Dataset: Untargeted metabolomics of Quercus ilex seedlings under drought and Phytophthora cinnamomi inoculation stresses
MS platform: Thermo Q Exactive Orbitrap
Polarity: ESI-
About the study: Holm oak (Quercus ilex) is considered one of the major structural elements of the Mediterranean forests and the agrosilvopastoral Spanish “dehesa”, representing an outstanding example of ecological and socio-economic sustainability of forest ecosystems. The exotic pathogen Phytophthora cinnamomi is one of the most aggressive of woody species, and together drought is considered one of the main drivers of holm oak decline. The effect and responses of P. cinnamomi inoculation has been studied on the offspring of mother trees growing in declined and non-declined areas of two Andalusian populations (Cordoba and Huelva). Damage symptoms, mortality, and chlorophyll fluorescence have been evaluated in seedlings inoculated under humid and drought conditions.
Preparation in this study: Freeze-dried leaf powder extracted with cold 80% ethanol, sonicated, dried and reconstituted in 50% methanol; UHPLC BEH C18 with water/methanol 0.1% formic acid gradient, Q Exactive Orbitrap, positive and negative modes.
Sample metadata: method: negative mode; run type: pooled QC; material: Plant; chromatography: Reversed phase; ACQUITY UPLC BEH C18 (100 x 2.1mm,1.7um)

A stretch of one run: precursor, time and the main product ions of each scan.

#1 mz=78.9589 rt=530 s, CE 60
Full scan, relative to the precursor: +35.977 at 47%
BEGIN PEAKS
mz:62.9641, h:1
mz:78.9591, h:100
END PEAKS

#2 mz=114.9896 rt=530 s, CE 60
BEGIN PEAKS
mz:68.9958, h:100
mz:69.9991, h:3
mz:97.9314, h:26
mz:99.9261, h:3
mz:114.9901, h:3
END PEAKS

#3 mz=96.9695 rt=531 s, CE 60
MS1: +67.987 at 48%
BEGIN PEAKS
mz:78.9591, h:100
mz:96.9697, h:9
END PEAKS

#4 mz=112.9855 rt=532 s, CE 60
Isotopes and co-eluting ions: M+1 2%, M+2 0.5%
BEGIN PEAKS
mz:68.9958, h:100
mz:112.9857, h:2
END PEAKS

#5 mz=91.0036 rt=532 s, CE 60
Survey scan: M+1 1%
BEGIN PEAKS
mz:68.5414, h:78
mz:70.5639, h:96
mz:76.5807, h:86
mz:80.7859, h:100
END PEAKS

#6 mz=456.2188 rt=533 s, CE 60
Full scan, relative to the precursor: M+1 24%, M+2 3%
BEGIN PEAKS
mz:68.9958, h:100
mz:112.9857, h:36
END PEAKS

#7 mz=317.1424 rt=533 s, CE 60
BEGIN PEAKS
mz:60.9871, h:2
mz:68.9959, h:18
mz:78.9592, h:31
mz:79.9573, h:4
mz:84.9909, h:3
mz:96.9602, h:91
mz:112.9857, h:100
mz:136.9322, h:12
mz:154.9744, h:6
mz:180.9222, h:14
mz:180.9737, h:3
mz:248.9094, h:6
mz:317.1428, h:26
END PEAKS

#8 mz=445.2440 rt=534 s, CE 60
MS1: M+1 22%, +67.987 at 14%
BEGIN PEAKS
mz:54.9998, h:67
mz:202.2141, h:100
mz:262.7525, h:87
mz:401.2146, h:95
END PEAKS

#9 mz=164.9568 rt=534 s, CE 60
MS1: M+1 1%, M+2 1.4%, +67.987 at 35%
BEGIN PEAKS
mz:78.9591, h:100
mz:96.9697, h:53
END PEAKS

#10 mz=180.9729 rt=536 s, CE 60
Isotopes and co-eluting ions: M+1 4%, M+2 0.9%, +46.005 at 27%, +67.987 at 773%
BEGIN PEAKS
mz:68.9958, h:100
mz:86.9864, h:23
mz:112.9857, h:45
END PEAKS

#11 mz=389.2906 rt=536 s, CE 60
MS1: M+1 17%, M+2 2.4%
BEGIN PEAKS
mz:66.6666, h:44
mz:91.4578, h:90
mz:91.4634, h:100
mz:108.4244, h:62
mz:122.4541, h:60
mz:173.4421, h:55
mz:224.3460, h:77
mz:256.3011, h:62
END PEAKS

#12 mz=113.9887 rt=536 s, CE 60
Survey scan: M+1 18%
BEGIN PEAKS
mz:68.9958, h:100
mz:69.9992, h:96
mz:113.9890, h:5
END PEAKS
